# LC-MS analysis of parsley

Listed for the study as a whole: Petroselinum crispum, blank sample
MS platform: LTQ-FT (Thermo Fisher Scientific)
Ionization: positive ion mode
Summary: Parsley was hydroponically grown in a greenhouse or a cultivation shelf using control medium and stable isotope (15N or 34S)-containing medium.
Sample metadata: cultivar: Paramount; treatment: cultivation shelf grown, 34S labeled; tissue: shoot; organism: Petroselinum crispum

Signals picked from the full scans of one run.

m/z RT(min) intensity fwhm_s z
763.4044 91.08 2.7e4 16 -
747.5142 91.15 3.0e4 213 -
295.2267 91.20 9.1e4 24 -
277.2159 91.20 7.9e4 24 -
573.4879 91.26 2.3e4 236 -
909.4593 91.42 1.1e5 66 1
399.2512 91.42 3.8e4 24 -
888.5317 91.48 2.0e5 58 1
893.4848 91.48 8.1e4 62 1
691.4435 91.48 6.5e4 51 1
639.5599 91.48 2.3e4 42 -
612.6466 91.48 2.1e4 146 -
853.4937 91.53 1.9e5 54 1
658.4149 91.53 9.7e4 30 1
679.3452 91.53 9.3e4 30 1
660.4232 91.53 8.2e4 33 1
663.3718 91.53 4.1e4 21 -
529.3886 91.59 3.4e4 49 -
759.4670 91.59 2.8e4 35 1
479.3352 91.59 2.5e4 27 -
599.4087 91.65 1.1e5 29 1
651.4241 91.65 8.2e4 36 1
617.4191 91.65 7.5e4 24 -
565.4040 91.65 7.3e4 21 1
615.4037 91.65 4.0e4 33 1
633.4131 91.65 3.2e4 42 -
794.5063 91.65 3.0e4 28 -
815.4307 91.65 2.8e4 51 -
581.3958 91.65 2.7e4 20 -
591.4010 91.65 2.4e4 24 -
582.4030 91.65 2.2e4 18 -
634.4089 91.71 9.2e4 29 -
635.4277 91.71 6.3e4 29 -
377.1017 91.71 3.2e4 21 -
911.4702 91.71 2.2e4 42 -
415.0577 91.71 2.2e4 18 -
614.7403 91.71 2.0e4 77 -
282.2789 91.81 8.2e4 32 1
959.6811 91.81 2.2e4 105 -
491.1829 91.81 2.1e4 26 -
